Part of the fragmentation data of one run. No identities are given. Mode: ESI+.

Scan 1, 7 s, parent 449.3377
59.0630/34
88.1148/1
128.9549/2
149.0244/2
171.1504/2
204.9400/1
238.9553/1
282.9056/1
284.9667/1
285.0020/2
301.1334/5
327.0123/2
328.9242/1
337.0253/1
345.0008/2
350.2850/1
362.9329/2
386.9220/3
386.9626/2
388.8548/3
388.9442/1
388.9659/2
389.0172/1
389.3469/3
404.9542/7
431.2411/1
432.3116/1
449.3367/100

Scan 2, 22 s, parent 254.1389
107.0460/5
115.0517/5
117.0663/19
145.0965/40
155.0812/5
163.0701/36
173.0909/12
191.1012/81
219.0956/100
237.1079/6
237.1632/4

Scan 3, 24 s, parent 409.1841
112.8954/26
114.8929/47
136.9392/18
138.9369/5
210.8739/8
212.8711/24
212.9698/13
234.9161/8
236.9164/5
268.8317/5
308.8507/12
310.8480/100
310.9516/10
409.1841/96

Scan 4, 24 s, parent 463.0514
112.8952/5
114.8931/7
136.9397/5
138.9380/3
166.9496/4
168.9497/2
206.9852/2
222.9568/3
266.7529/5
266.9344/3
270.8315/2
282.8993/2
282.9788/5
283.0673/22
288.8029/4
298.8730/4
299.0464/100
303.0277/2
310.8446/2
364.9067/8
365.0666/5
365.0974/2
365.1257/3
381.0510/5
381.0953/3
426.9094/4
463.0520/50

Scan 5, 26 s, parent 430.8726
136.9402/75
234.9172/100
332.8958/89
430.8701/30

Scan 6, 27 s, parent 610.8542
136.9397/20
218.9428/13
234.9169/31
267.0767/15
282.1639/3
283.0505/100
284.0549/9
285.0473/48
316.9230/39
332.8987/35
349.0792/4
365.0537/6
381.0147/3
414.8990/23
414.9276/3
430.8652/4
431.0810/7
438.9888/15
447.0579/24
454.9655/6
511.1652/7
512.8774/56
513.1633/17
527.1360/3
529.1147/4
529.1406/6
567.1309/16
610.8563/59

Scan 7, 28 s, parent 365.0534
267.0764/14
283.0508/100
305.1075/3
365.0541/30

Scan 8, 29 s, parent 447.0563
267.0759/14
283.0507/100
349.0772/2
365.0557/7
447.0583/47

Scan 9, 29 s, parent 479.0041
251.1015/8
283.0498/100
381.0275/29
479.0031/40

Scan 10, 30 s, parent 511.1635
169.0050/2
267.0753/15
283.0506/90
369.0664/7
494.1541/5
511.1646/100

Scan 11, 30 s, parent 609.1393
267.0743/5
283.0515/86
365.0585/3
425.1393/2
489.1790/3
511.1642/32
527.1415/8
609.1447/100

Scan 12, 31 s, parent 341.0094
91.0562/2
112.8957/51
149.1341/2
176.8739/3
245.0912/5
267.0773/35
267.0990/2
281.0603/3
282.1536/2
283.0501/100
305.1185/2
305.2319/2
306.2240/2
323.2375/5
323.2495/3
341.0107/84

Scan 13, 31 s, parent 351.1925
78.9529/2
112.8972/2
136.9375/1
136.9428/1
144.9258/2
161.1342/1
186.9964/1
251.1072/3
253.0835/3
253.1216/2
253.1724/1
267.0791/4
268.0763/1
269.0760/34
269.1566/1
275.1117/3
283.0484/21
285.0570/1
291.0685/1
291.0938/1
291.1479/2
307.0684/7
315.2041/3
315.2283/3
333.0648/5
333.2219/1
333.2438/2
351.1934/100

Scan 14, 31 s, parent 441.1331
112.8943/1
136.9462/1
267.0717/1
283.0506/20
285.0476/2
321.0147/1
396.9765/4
423.2698/1
441.1332/100

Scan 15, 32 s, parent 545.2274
267.0759/100
283.0504/32
285.0515/3
317.1129/3
365.0669/3
381.0295/3
414.2098/2
447.0467/6
447.0694/4
463.0265/4
485.1623/3
545.2313/30

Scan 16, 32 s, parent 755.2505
267.0764/1
283.0500/35
425.1391/2
427.1405/1
453.1693/10
454.1706/1
511.1642/14
527.1299/2
527.1551/1
752.8451/1
755.2523/100

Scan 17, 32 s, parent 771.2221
282.1566/2
283.0498/39
385.1619/1
385.1789/2
425.1384/8
453.1685/20
455.1802/1
527.1387/26
565.1414/1
565.1920/1
565.2654/2
699.1250/2
709.0019/1
735.0960/1
771.2264/100

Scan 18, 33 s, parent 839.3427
425.1371/48
453.1680/100
839.3421/13

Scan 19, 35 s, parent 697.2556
283.0504/26
453.1685/100
697.2570/48

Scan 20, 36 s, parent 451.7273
161.1267/6
231.1755/11
259.2033/12
341.2867/4
405.3369/31
415.3232/100
416.3209/75
417.3057/32
433.3040/10
433.3345/40
434.3124/30
434.3456/20

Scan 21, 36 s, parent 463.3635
88.1123/16
283.0572/1
376.2602/2
399.3185/1
403.0767/2
409.3019/1
417.3395/1
427.3073/1
445.3246/2
445.3432/1
445.3698/1
446.2353/1
463.3643/100

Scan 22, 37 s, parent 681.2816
267.0772/7
437.1885/9
453.1679/100
681.2739/62

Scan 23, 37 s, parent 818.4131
119.0854/10
135.0805/2
281.1391/5
387.1802/28
404.2068/15
415.2131/100
432.2392/48
818.4099/32

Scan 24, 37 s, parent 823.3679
409.1625/26
437.1946/100
453.1718/6
823.3705/39

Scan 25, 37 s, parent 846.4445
119.0853/12
135.0801/4
281.1389/9
295.1173/3
397.2004/3
415.2115/100
432.2385/50
846.4443/22

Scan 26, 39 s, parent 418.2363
91.0538/2
107.0859/3
108.0878/3
119.0855/100
120.0896/94
121.0927/31
122.0954/7
133.0650/5
135.0788/15
136.0831/8
137.0910/7
138.0945/2
187.1053/2
249.1044/3
281.0938/3
281.1256/2
282.1410/2
283.1505/4
284.1402/5
284.1525/6
297.1211/4
298.1179/3
383.2284/4
383.2561/2
383.2898/2
387.1820/2
401.1962/20
401.2352/3

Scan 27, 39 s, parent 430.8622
105.0698/9
119.0847/18
133.0653/100
135.0863/2
151.0782/8
161.0920/2
177.1213/2
261.1163/4
279.1235/23
280.1302/5
283.2061/3
297.1349/86
332.8897/4
395.1760/11
395.2996/17
395.3256/6
413.2011/17
413.3168/11
413.3608/9
414.2061/19
415.2165/24

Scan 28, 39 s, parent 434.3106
107.0857/4
108.0892/3
119.0860/52
120.0890/34
121.0924/9
129.0548/2
135.0804/20
136.0837/15
137.0868/6
281.1390/3
282.1423/7
283.1441/11
297.1242/2
399.2099/4
416.2172/6
417.2197/100
434.3126/5

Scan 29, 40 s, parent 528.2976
112.8970/6
114.0659/8
114.0980/4
119.0856/30
133.0883/4
135.0792/11
177.1052/2
239.1527/3
281.1344/8
295.1255/2
321.2800/4
327.2005/20
394.0797/3
415.2146/100
439.3586/5
453.1853/7
454.1685/48
457.3449/9
457.3735/4
468.1455/4
475.3296/5
475.3838/7
487.2659/3
493.3644/5
493.3895/16
511.3405/4
511.3897/20
528.2908/56

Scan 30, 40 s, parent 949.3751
437.1966/4
453.1670/100
475.1500/5
535.1725/35
535.3108/2
867.3541/3
867.3823/3
889.3365/10
889.3752/6
889.4101/2

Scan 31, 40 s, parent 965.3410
453.1679/100
491.1262/7
551.1428/33
551.3121/3
867.3625/6
867.3905/4
905.3224/10
965.3438/20

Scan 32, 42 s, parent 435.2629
119.0857/20
120.0888/19
121.0922/6
135.0807/8
136.0839/8
137.0855/3
283.1428/4
284.1471/3
417.2202/5
418.2220/100

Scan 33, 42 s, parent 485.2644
71.0615/30
279.2311/1
386.3390/1
404.3136/1
413.3510/1
414.3133/1
414.3468/1
425.1417/1
425.2001/1
431.3515/2
432.3388/1
432.3563/1
441.3388/1
449.3561/1
449.3752/1
450.3334/1
450.3604/2
450.3886/1
467.2456/1
467.3800/3
468.3463/2
468.3642/1
485.2653/100

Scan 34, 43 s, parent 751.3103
337.1049/17
437.1944/100
453.1687/10
751.3085/22

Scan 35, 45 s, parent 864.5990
297.1387/15
415.2133/74
416.2062/14
417.2161/19
431.2202/8
432.2181/11
433.2093/9
437.1975/15
438.1877/8
449.1770/8
449.2104/16
449.2881/12
450.1838/10
450.2292/24
450.2696/13
450.3256/8
451.1561/22
451.1758/11
453.1698/100
454.1691/36
455.1872/7
767.5295/56
767.5610/17
804.3286/7
847.4777/11
847.4944/14
847.5242/16
847.5859/8

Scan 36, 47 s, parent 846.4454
119.0858/9
135.0804/3
281.1390/7
415.2130/100
432.2401/27
846.4476/17

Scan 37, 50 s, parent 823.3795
407.1850/3
408.1887/4
409.1663/52
437.1956/100
438.1988/5
439.2040/4
453.1685/15
454.1727/7
455.1710/15
743.4441/3
823.3789/86

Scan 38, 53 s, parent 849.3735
415.2101/3
416.2133/5
417.2195/6
418.2187/3
433.2426/2
434.2456/2
435.1598/100
435.2547/2
437.1943/24
453.1703/17
849.3793/28

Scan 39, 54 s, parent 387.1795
83.0510/6
105.0704/26
133.0649/10
134.0630/5
145.0988/6
146.1040/6
173.1315/6
174.1015/5
175.0164/21
202.1310/8
219.1005/6
220.1061/6
220.1399/5
229.0961/7
252.1254/6
258.0601/7
275.0649/7
313.1224/31
314.1230/92
327.0731/7
327.0873/6
331.1317/36
352.1998/7
352.2612/6
369.1905/11
369.3149/5
370.1329/6
370.1867/100

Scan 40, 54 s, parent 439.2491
91.0540/4
111.0439/5
119.0860/100
133.0646/14
189.1647/5
237.1854/4
261.1102/59
263.1355/4
269.2149/5
303.2335/6
304.1223/6
305.1819/8
319.1500/6
361.3095/5
367.3065/4
375.3250/10
385.3061/24
386.3045/6
403.3190/24
403.3417/7
421.3306/41
422.2966/6
422.3075/4
439.2510/77

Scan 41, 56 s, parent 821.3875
407.1821/78
423.1572/4
437.1929/100
453.1659/25
479.2452/5
821.3834/58

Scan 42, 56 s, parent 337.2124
59.0629/55
133.0660/3
159.1165/1
187.1090/2
279.0953/7
319.2503/2
337.2165/100

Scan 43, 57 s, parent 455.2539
59.0626/29
119.0858/2
120.0888/1
437.3629/1
438.2374/5
438.3493/2
455.2566/100

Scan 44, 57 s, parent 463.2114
59.0632/13
145.1010/2
175.1485/1
257.0427/1
271.2069/1
313.2140/1
349.2480/1
365.1376/5
381.1131/7
381.1943/1
399.3239/4
399.3498/1
403.2198/2
409.3264/2
417.3402/1
422.1651/2
422.1788/4
422.2250/2
427.2048/1
427.3181/6
427.3414/4
428.2498/3
430.0948/1
433.1988/1
445.3370/10
446.1255/2
446.2403/1
463.2120/100

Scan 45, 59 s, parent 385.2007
59.0607/2
88.1114/2
105.0702/3
107.0886/3
133.0648/100
135.0688/2
235.1366/7
251.1296/48
332.2666/8
349.3139/3
350.2741/8
367.1975/4
367.2198/3
368.2856/2
385.2021/23

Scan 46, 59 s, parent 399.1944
59.0625/3
83.0503/4
119.0844/29
120.0891/4
135.0748/2
175.0176/8
199.0764/4
227.0495/10
235.1566/4
237.1623/3
239.0436/3
256.9644/8
264.1410/2
269.1862/3
279.1317/2
283.1125/7
287.0687/23
299.1519/3
317.1177/33
338.9735/11
339.1699/4
339.2207/7
343.1326/88
346.2741/2
364.2776/2
381.2811/2
381.3271/7
399.1995/100

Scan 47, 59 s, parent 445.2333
59.0616/15
102.1275/1
119.0867/3
120.0890/2
135.0831/1
202.9678/1
277.2147/1
297.2318/1
325.1125/1
363.3434/1
364.3126/2
364.3395/1
385.3127/1
392.3248/3
399.3268/2
409.3090/3
410.3340/5
427.2150/1
427.2983/1
427.3186/3
427.3521/1
428.2145/6
428.3512/4
445.2382/100

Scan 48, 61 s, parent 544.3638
88.1124/17
119.0859/1
184.0713/1
185.0748/1
186.0759/1
456.2933/1
457.2973/1
484.1029/1
503.3061/1
509.2494/1
509.3807/2
526.3104/1
526.3245/1
526.3675/1
527.1927/1
527.2454/1
527.3956/1
542.6390/1
544.3618/100

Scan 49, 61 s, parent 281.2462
57.0727/3
81.0704/3
95.0872/3
97.1008/2
107.0892/2
109.1004/3
121.0296/6
122.0319/5
123.0317/3
133.0643/6
135.0796/7
149.0232/53
150.0257/80
151.0284/100
205.0850/4
206.0900/6
207.0913/18
207.1749/2
245.2220/4
263.1941/3
263.2373/4
281.2486/21

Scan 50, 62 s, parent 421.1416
59.0666/15
67.0594/8
95.0903/10
121.0995/7
143.1594/16
231.0125/15
249.0225/29
256.9575/11
277.2155/22
286.1171/11
287.1430/55
291.2369/42
295.2370/11
296.8665/23
300.9857/12
321.1403/18
321.2643/18
338.9747/57
361.1419/50
361.1680/44
361.2261/13
375.2908/13
385.3051/52
403.2888/53
403.3204/72
403.3515/100
404.1779/33
404.2418/7

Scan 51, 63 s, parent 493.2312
59.0641/8
139.1085/3
145.1030/3
184.0701/5
207.1827/8
215.1812/3
317.2456/5
325.2547/4
335.1226/14
335.1738/3
343.2662/10
377.3320/4
379.2866/4
393.0830/4
429.3775/6
433.1650/15
433.2218/5
433.2688/10
439.3503/12
439.3787/5
447.3899/5
457.3682/39
458.3287/5
458.3574/4
475.3231/5
475.3775/62
491.7251/3
493.2381/100

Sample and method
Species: Homo sapiens
Clinical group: diabetic
Neuropathy: absent
Method: reversed-phase LC-MS positive mode QTOF
Material: plasma
Study: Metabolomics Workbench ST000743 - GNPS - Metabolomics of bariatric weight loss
